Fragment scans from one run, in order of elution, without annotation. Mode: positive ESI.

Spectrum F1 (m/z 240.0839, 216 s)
mz 83.011 abund 13
mz 148.037 abund 52
mz 240.084 abund 100

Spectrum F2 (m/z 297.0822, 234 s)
mz 153.040 abund 16
mz 164.032 abund 15
mz 196.058 abund 11
mz 216.039 abund 13
mz 221.053 abund 42
mz 223.069 abund 93
mz 239.063 abund 50
mz 248.065 abund 21
mz 255.095 abund 20
mz 266.075 abund 22
mz 280.090 abund 100
mz 282.024 abund 11
mz 282.053 abund 25
mz 284.030 abund 11

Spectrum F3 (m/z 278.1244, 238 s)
mz 51.583 abund 4
mz 53.589 abund 5
mz 54.424 abund 4
mz 55.763 abund 5
mz 62.660 abund 4
mz 63.155 abund 4
mz 117.295 abund 5
mz 136.062 abund 100
mz 143.071 abund 13
mz 201.639 abund 6
mz 278.124 abund 38

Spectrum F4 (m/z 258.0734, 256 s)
mz 128.002 abund 58
mz 146.012 abund 93
mz 155.997 abund 17
mz 164.023 abund 69
mz 174.007 abund 19
mz 182.034 abund 9
mz 200.060 abund 52
mz 202.002 abund 7
mz 210.044 abund 18
mz 218.070 abund 100
mz 228.054 abund 44
mz 236.081 abund 13
mz 240.055 abund 14
mz 246.065 abund 8

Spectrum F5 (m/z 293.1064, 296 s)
mz 222.070 abund 9
mz 235.054 abund 1
mz 252.080 abund 2
mz 261.081 abund 2
mz 262.088 abund 16
mz 263.096 abund 37
mz 293.107 abund 100

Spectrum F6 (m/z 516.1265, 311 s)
mz 97.029 abund 8
mz 119.049 abund 5
mz 121.029 abund 91
mz 127.039 abund 4
mz 136.076 abund 100
mz 139.039 abund 37
mz 226.086 abund 7
mz 265.072 abund 5
mz 374.711 abund 3

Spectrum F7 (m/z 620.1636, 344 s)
mz 81.034 abund 3
mz 106.029 abund 28
mz 109.029 abund 3
mz 120.045 abund 100
mz 124.039 abund 30
mz 138.055 abund 4
mz 166.050 abund 30
mz 225.066 abund 3
mz 228.065 abund 11
mz 238.086 abund 6
mz 330.037 abund 30
mz 369.107 abund 4
mz 449.072 abund 3
mz 467.084 abund 3

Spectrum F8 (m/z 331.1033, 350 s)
mz 50.934 abund 5
mz 92.037 abund 10
mz 98.985 abund 5
mz 160.891 abund 5
mz 175.087 abund 18
mz 200.082 abund 12
mz 212.916 abund 6
mz 232.109 abund 10
mz 238.894 abund 5
mz 274.082 abund 69
mz 288.098 abund 12
mz 299.077 abund 50
mz 309.214 abund 6
mz 331.104 abund 100

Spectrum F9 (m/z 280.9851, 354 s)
mz 73.047 abund 8
mz 91.058 abund 5
mz 97.890 abund 3
mz 113.845 abund 3
mz 234.147 abund 3
mz 234.979 abund 4
mz 243.922 abund 3
mz 252.991 abund 100
mz 265.019 abund 7
mz 266.999 abund 7

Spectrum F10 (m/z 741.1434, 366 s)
mz 83.011 abund 7
mz 85.029 abund 3
mz 92.029 abund 4
mz 118.065 abund 5
mz 120.966 abund 67
mz 146.060 abund 7
mz 167.031 abund 7
mz 224.068 abund 32
mz 244.096 abund 11
mz 262.108 abund 9
mz 265.008 abund 34
mz 284.089 abund 100
mz 302.099 abund 5
mz 382.066 abund 42

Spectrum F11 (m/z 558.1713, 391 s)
mz 120.966 abund 8
mz 149.021 abund 6
mz 181.084 abund 28
mz 184.074 abund 8
mz 223.095 abund 27
mz 265.009 abund 6
mz 307.115 abund 100
mz 325.126 abund 7
mz 387.087 abund 9
mz 405.092 abund 38
mz 420.126 abund 19
mz 437.378 abund 5
mz 441.282 abund 5
mz 460.191 abund 8

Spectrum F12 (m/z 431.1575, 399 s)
mz 52.075 abund 3
mz 61.052 abund 3
mz 79.979 abund 3
mz 80.050 abund 10
mz 100.138 abund 3
mz 160.016 abund 7
mz 234.114 abund 4
mz 259.144 abund 9
mz 277.155 abund 100
mz 301.127 abund 4
mz 339.111 abund 11
mz 357.122 abund 20
mz 405.214 abund 4
mz 431.156 abund 6

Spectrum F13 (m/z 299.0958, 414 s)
mz 120.044 abund 4
mz 153.053 abund 6
mz 169.047 abund 4
mz 169.084 abund 100
mz 281.051 abund 3

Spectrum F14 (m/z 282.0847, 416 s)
mz 54.017 abund 12
mz 72.081 abund 18
mz 121.065 abund 23
mz 140.080 abund 19
mz 152.109 abund 17
mz 244.077 abund 15
mz 282.085 abund 100

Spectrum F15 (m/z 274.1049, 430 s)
mz 124.957 abund 5
mz 136.931 abund 10
mz 143.937 abund 4
mz 154.942 abund 22
mz 172.953 abund 20
mz 274.105 abund 100

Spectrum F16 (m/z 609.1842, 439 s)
mz 55.055 abund 5
mz 81.034 abund 3
mz 83.050 abund 14
mz 92.050 abund 2
mz 109.029 abund 3
mz 120.045 abund 100
mz 164.071 abund 3
mz 166.086 abund 18
mz 202.087 abund 10
mz 228.067 abund 2
mz 274.107 abund 2
mz 346.130 abund 5

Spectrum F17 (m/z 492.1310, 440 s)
mz 51.072 abund 5
mz 161.995 abund 6
mz 182.050 abund 40
mz 183.052 abund 24
mz 194.049 abund 11
mz 195.052 abund 8
mz 209.245 abund 6
mz 232.053 abund 6
mz 250.112 abund 66
mz 251.115 abund 100
mz 419.474 abund 6

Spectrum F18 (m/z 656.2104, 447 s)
mz 81.071 abund 3
mz 99.081 abund 17
mz 109.029 abund 2
mz 121.029 abund 100
mz 123.081 abund 2
mz 141.091 abund 4
mz 225.016 abund 8
mz 247.060 abund 23

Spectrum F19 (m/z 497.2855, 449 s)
mz 86.097 abund 2
mz 92.037 abund 3
mz 177.102 abund 5
mz 184.073 abund 2
mz 195.113 abund 11
mz 213.124 abund 5
mz 349.212 abund 18
mz 367.223 abund 100
mz 479.274 abund 5
mz 497.286 abund 5

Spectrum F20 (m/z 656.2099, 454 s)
mz 92.030 abund 4
mz 99.081 abund 23
mz 100.084 abund 4
mz 121.029 abund 100
mz 122.032 abund 33
mz 123.034 abund 8
mz 141.091 abund 4
mz 225.015 abund 4
mz 247.060 abund 9
mz 248.064 abund 9
mz 249.067 abund 6
mz 378.217 abund 3
mz 391.161 abund 3
mz 469.867 abund 3

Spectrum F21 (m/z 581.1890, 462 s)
mz 83.050 abund 23
mz 87.878 abund 7
mz 120.045 abund 100
mz 121.048 abund 27
mz 122.050 abund 8
mz 126.902 abund 7
mz 180.987 abund 8
mz 202.086 abund 12
mz 203.908 abund 10
mz 248.966 abund 9
mz 562.730 abund 7

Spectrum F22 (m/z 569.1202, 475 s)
mz 84.081 abund 4
mz 84.960 abund 12
mz 86.097 abund 5
mz 154.164 abund 5
mz 203.212 abund 5
mz 276.064 abund 7
mz 299.046 abund 6
mz 317.055 abund 9
mz 327.040 abund 85
mz 327.075 abund 7
mz 335.066 abund 9
mz 345.051 abund 100
mz 443.118 abund 5
mz 541.126 abund 18

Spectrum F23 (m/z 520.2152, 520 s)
mz 123.006 abund 1
mz 176.068 abund 13
mz 183.063 abund 4
mz 184.073 abund 1
mz 197.079 abund 1
mz 258.073 abund 4
mz 267.120 abund 29
mz 276.084 abund 64
mz 502.205 abund 1
mz 520.216 abund 100

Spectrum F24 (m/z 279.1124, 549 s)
mz 120.081 abund 3
mz 131.069 abund 4
mz 176.071 abund 74
mz 177.074 abund 100
mz 204.065 abund 12
mz 205.069 abund 22
mz 262.105 abund 6

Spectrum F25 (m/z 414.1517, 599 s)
mz 86.097 abund 2
mz 135.042 abund 12
mz 141.052 abund 100
mz 144.044 abund 29
mz 153.053 abund 3
mz 162.055 abund 6
mz 184.037 abund 4
mz 184.074 abund 3
mz 253.105 abund 16
mz 274.108 abund 3
mz 296.089 abund 33
mz 314.099 abund 8
mz 414.152 abund 30

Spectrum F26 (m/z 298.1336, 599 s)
mz 54.049 abund 24
mz 96.950 abund 28
mz 177.942 abund 28
mz 211.058 abund 100
mz 271.079 abund 60
mz 281.051 abund 49

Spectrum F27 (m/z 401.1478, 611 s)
mz 98.976 abund 11
mz 187.027 abund 11
mz 193.054 abund 12
mz 211.064 abund 58
mz 213.080 abund 41
mz 227.059 abund 12
mz 229.075 abund 51
mz 231.091 abund 20
mz 243.091 abund 94
mz 253.075 abund 12
mz 261.102 abund 30
mz 271.085 abund 100
mz 285.101 abund 25
mz 289.096 abund 28

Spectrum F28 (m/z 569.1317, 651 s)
mz 86.097 abund 3
mz 105.034 abund 100
mz 106.029 abund 38
mz 106.037 abund 28
mz 107.032 abund 9
mz 109.029 abund 3
mz 124.039 abund 30
mz 125.043 abund 6
mz 166.050 abund 16
mz 167.054 abund 6
mz 184.075 abund 6
mz 231.209 abund 2
mz 330.037 abund 10
mz 331.040 abund 7

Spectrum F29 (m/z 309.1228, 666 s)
mz 120.160 abund 4
mz 122.060 abund 6
mz 132.044 abund 99
mz 144.081 abund 12
mz 150.055 abund 9
mz 160.076 abund 100
mz 162.067 abund 5
mz 197.081 abund 10
mz 199.075 abund 10
mz 217.086 abund 9
mz 231.102 abund 13
mz 259.096 abund 5
mz 263.119 abund 8
mz 279.239 abund 5

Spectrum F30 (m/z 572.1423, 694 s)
mz 94.029 abund 20
mz 95.033 abund 4
mz 120.045 abund 100
mz 121.048 abund 27
mz 138.055 abund 3
mz 213.066 abund 3

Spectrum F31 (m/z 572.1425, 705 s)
mz 64.941 abund 3
mz 94.030 abund 15
mz 95.033 abund 3
mz 102.921 abund 4
mz 120.045 abund 100
mz 121.048 abund 30
mz 213.067 abund 12
mz 214.070 abund 8

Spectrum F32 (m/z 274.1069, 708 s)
mz 56.063 abund 2
mz 83.050 abund 11
mz 84.053 abund 5
mz 117.997 abund 2
mz 119.907 abund 3
mz 144.044 abund 61
mz 145.048 abund 100
mz 162.056 abund 6
mz 163.059 abund 5

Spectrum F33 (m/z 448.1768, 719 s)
mz 154.942 abund 10
mz 172.953 abund 11
mz 184.073 abund 7
mz 198.110 abund 6
mz 201.849 abund 5
mz 238.216 abund 7
mz 294.172 abund 6
mz 353.159 abund 6
mz 374.142 abund 22
mz 392.151 abund 100
mz 402.949 abund 6
mz 410.158 abund 7
mz 411.711 abund 5

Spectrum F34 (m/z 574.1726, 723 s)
mz 83.050 abund 12
mz 86.097 abund 2
mz 104.107 abund 4
mz 182.049 abund 64
mz 184.073 abund 13
mz 194.049 abund 48
mz 250.112 abund 100
mz 332.154 abund 3
mz 492.130 abund 2

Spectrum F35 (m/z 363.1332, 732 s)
mz 79.054 abund 3
mz 92.037 abund 5
mz 109.029 abund 3
mz 120.045 abund 100
mz 121.048 abund 30
mz 130.065 abund 3
mz 144.044 abund 5
mz 156.081 abund 4
mz 180.081 abund 4
mz 184.075 abund 6
mz 198.091 abund 19
mz 208.075 abund 12
mz 226.086 abund 28
mz 363.133 abund 5

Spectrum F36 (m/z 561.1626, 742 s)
mz 55.055 abund 5
mz 83.050 abund 22
mz 84.053 abund 7
mz 103.029 abund 4
mz 120.045 abund 100
mz 121.048 abund 38
mz 122.050 abund 7
mz 134.061 abund 4
mz 135.077 abund 5

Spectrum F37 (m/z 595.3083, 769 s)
mz 184.073 abund 7
mz 208.027 abund 5
mz 297.131 abund 17
mz 313.084 abund 6
mz 321.167 abund 48
mz 358.257 abund 5
mz 465.244 abund 9
mz 509.204 abund 5
mz 595.309 abund 100

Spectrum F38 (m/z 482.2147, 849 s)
mz 78.030 abund 4
mz 92.031 abund 7
mz 93.876 abund 5
mz 96.925 abund 4
mz 166.968 abund 4
mz 184.073 abund 29
mz 215.260 abund 5
mz 224.170 abund 5
mz 237.110 abund 9
mz 253.738 abund 5
mz 309.821 abund 5
mz 321.166 abund 51
mz 482.215 abund 100

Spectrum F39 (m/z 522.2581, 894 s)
mz 81.070 abund 5
mz 95.086 abund 3
mz 120.966 abund 31
mz 145.998 abund 8
mz 176.992 abund 13
mz 184.073 abund 16
mz 195.003 abund 27
mz 360.261 abund 14
mz 382.243 abund 20
mz 400.254 abund 20
mz 461.208 abund 4
mz 462.210 abund 29
mz 479.216 abund 10
mz 480.220 abund 100

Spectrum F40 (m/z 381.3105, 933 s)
mz 67.038 abund 11
mz 91.881 abund 15
mz 105.968 abund 13
mz 184.073 abund 74
mz 245.065 abund 17
mz 338.287 abund 100

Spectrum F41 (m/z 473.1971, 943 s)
mz 136.931 abund 7
mz 154.942 abund 14
mz 172.952 abund 10
mz 184.074 abund 8
mz 192.957 abund 6
mz 210.968 abund 18
mz 228.978 abund 12
mz 319.194 abund 32
mz 319.229 abund 2
mz 337.204 abund 18
mz 399.160 abund 10
mz 417.171 abund 4
mz 455.186 abund 53
mz 473.198 abund 100

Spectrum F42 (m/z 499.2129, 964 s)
mz 136.931 abund 5
mz 154.941 abund 11
mz 172.952 abund 9
mz 184.073 abund 10
mz 192.957 abund 5
mz 210.968 abund 26
mz 228.978 abund 11
mz 345.210 abund 82
mz 363.222 abund 10
mz 425.176 abund 13
mz 439.188 abund 3
mz 467.343 abund 7
mz 481.202 abund 100
mz 499.213 abund 58

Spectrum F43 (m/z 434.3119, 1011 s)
mz 86.097 abund 2
mz 152.057 abund 100
mz 153.061 abund 24
mz 184.073 abund 6

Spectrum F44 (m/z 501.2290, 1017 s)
mz 119.087 abund 6
mz 136.931 abund 12
mz 154.942 abund 19
mz 172.953 abund 14
mz 184.074 abund 16
mz 192.958 abund 7
mz 210.969 abund 17
mz 228.979 abund 22
mz 347.225 abund 70
mz 365.236 abund 28
mz 427.192 abund 20
mz 445.204 abund 6
mz 483.218 abund 56
mz 501.229 abund 100

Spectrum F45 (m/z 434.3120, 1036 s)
mz 152.057 abund 100
mz 153.061 abund 26
mz 184.073 abund 3

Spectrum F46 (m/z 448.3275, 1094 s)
mz 86.097 abund 3
mz 124.915 abund 3
mz 166.072 abund 100
mz 167.076 abund 48
mz 168.079 abund 14
mz 184.073 abund 10
mz 341.664 abund 3
mz 403.807 abund 3

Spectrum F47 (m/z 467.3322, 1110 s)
mz 84.081 abund 4
mz 155.010 abund 5
mz 294.316 abund 16
mz 295.319 abund 100
mz 312.326 abund 4
mz 313.329 abund 34
mz 393.295 abund 6
mz 449.322 abund 5
mz 467.331 abund 2

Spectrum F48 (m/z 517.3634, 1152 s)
mz 130.065 abund 12
mz 146.060 abund 19
mz 158.060 abund 23
mz 160.076 abund 7
mz 169.076 abund 13
mz 176.070 abund 20
mz 184.075 abund 17
mz 185.071 abund 31
mz 186.092 abund 9
mz 257.093 abund 12
mz 266.284 abund 8
mz 289.118 abund 91
mz 423.336 abund 19
mz 455.363 abund 100

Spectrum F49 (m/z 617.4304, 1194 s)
mz 55.055 abund 6
mz 57.071 abund 8
mz 69.071 abund 11
mz 81.071 abund 7
mz 83.086 abund 9
mz 95.086 abund 12
mz 97.102 abund 6
mz 109.102 abund 5
mz 147.148 abund 3
mz 184.073 abund 4
mz 293.144 abund 3
mz 377.178 abund 3
mz 403.824 abund 4
mz 617.432 abund 100

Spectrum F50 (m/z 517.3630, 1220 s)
mz 81.034 abund 5
mz 95.086 abund 4
mz 146.060 abund 5
mz 169.076 abund 51
mz 289.118 abund 4
mz 335.379 abund 4
mz 364.299 abund 4
mz 379.309 abund 23
mz 380.320 abund 22
mz 397.321 abund 100
mz 424.416 abund 4
mz 441.311 abund 5
mz 452.743 abund 4
mz 483.887 abund 4

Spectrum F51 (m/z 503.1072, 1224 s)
mz 73.047 abund 30
mz 91.058 abund 29
mz 149.045 abund 45
mz 167.055 abund 43
mz 184.074 abund 2
mz 221.085 abund 6
mz 239.095 abund 11
mz 281.051 abund 25
mz 299.062 abund 100
mz 326.966 abund 3
mz 341.019 abund 3
mz 344.977 abund 32
mz 359.029 abund 10
mz 415.036 abund 5

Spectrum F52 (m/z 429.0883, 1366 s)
mz 73.047 abund 71
mz 91.058 abund 66
mz 149.045 abund 31
mz 150.046 abund 11
mz 167.055 abund 26
mz 168.056 abund 20
mz 225.046 abund 8
mz 226.044 abund 9
mz 325.989 abund 9
mz 342.019 abund 23
mz 343.997 abund 11
mz 350.772 abund 8
mz 359.028 abund 22
mz 360.029 abund 100

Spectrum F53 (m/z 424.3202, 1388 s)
mz 364.300 abund 11
mz 365.303 abund 19
mz 366.306 abund 100
mz 394.302 abund 3

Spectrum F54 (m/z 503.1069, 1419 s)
mz 50.926 abund 2
mz 67.050 abund 2
mz 73.047 abund 16
mz 91.058 abund 20
mz 149.045 abund 33
mz 167.055 abund 38
mz 239.096 abund 8
mz 269.872 abund 3
mz 281.049 abund 17
mz 299.062 abund 100
mz 311.805 abund 3
mz 344.976 abund 29
mz 359.029 abund 8
mz 415.035 abund 4

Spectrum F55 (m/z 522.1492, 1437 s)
mz 73.047 abund 14
mz 91.058 abund 15
mz 149.045 abund 29
mz 167.055 abund 34
mz 221.084 abund 5
mz 239.094 abund 9
mz 281.051 abund 22
mz 299.062 abund 100
mz 326.966 abund 2
mz 344.976 abund 20
mz 359.029 abund 9
mz 415.037 abund 9

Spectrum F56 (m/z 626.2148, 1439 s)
mz 73.047 abund 63
mz 91.058 abund 64
mz 149.045 abund 7
mz 167.055 abund 13
mz 223.063 abund 50
mz 225.043 abund 26
mz 281.051 abund 12
mz 285.009 abund 65
mz 299.062 abund 69
mz 343.000 abund 6
mz 355.070 abund 100
mz 359.029 abund 43
mz 447.695 abund 6
mz 588.961 abund 6

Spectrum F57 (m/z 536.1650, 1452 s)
mz 73.047 abund 19
mz 91.058 abund 17
mz 149.045 abund 37
mz 167.055 abund 31
mz 221.084 abund 5
mz 223.064 abund 6
mz 225.043 abund 5
mz 239.095 abund 8
mz 281.051 abund 23
mz 299.062 abund 100
mz 326.965 abund 3
mz 344.976 abund 25
mz 359.028 abund 11
mz 415.036 abund 10

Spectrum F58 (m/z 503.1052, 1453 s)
mz 73.047 abund 29
mz 91.058 abund 27
mz 149.045 abund 50
mz 167.055 abund 48
mz 221.085 abund 7
mz 239.095 abund 12
mz 281.051 abund 22
mz 281.079 abund 2
mz 283.030 abund 4
mz 299.062 abund 100
mz 326.965 abund 3
mz 344.976 abund 38
mz 359.028 abund 11
mz 415.036 abund 5

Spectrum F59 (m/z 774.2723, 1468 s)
mz 73.047 abund 23
mz 91.058 abund 23
mz 149.045 abund 45
mz 167.055 abund 54
mz 184.073 abund 37
mz 221.085 abund 59
mz 225.043 abund 97
mz 226.044 abund 29
mz 227.041 abund 22
mz 239.095 abund 100
mz 240.096 abund 23
mz 241.092 abund 22
mz 299.062 abund 42
mz 301.059 abund 22

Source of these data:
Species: Caenorhabditis elegans
Mass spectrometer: Q Exactive HF
Preparation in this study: Methanol extraction of lyophilized worm pellets or spent medium; Vanquish UHPLC, Hypersil GOLD C18, water-acetonitrile with 0.1% formic acid; Q Exactive HF, positive mode, MS2 acquisition.
Material: worm body (endo-metabolome)
Genotype: wild type (N2)
Method: MS2 acquisition: inc1
Study: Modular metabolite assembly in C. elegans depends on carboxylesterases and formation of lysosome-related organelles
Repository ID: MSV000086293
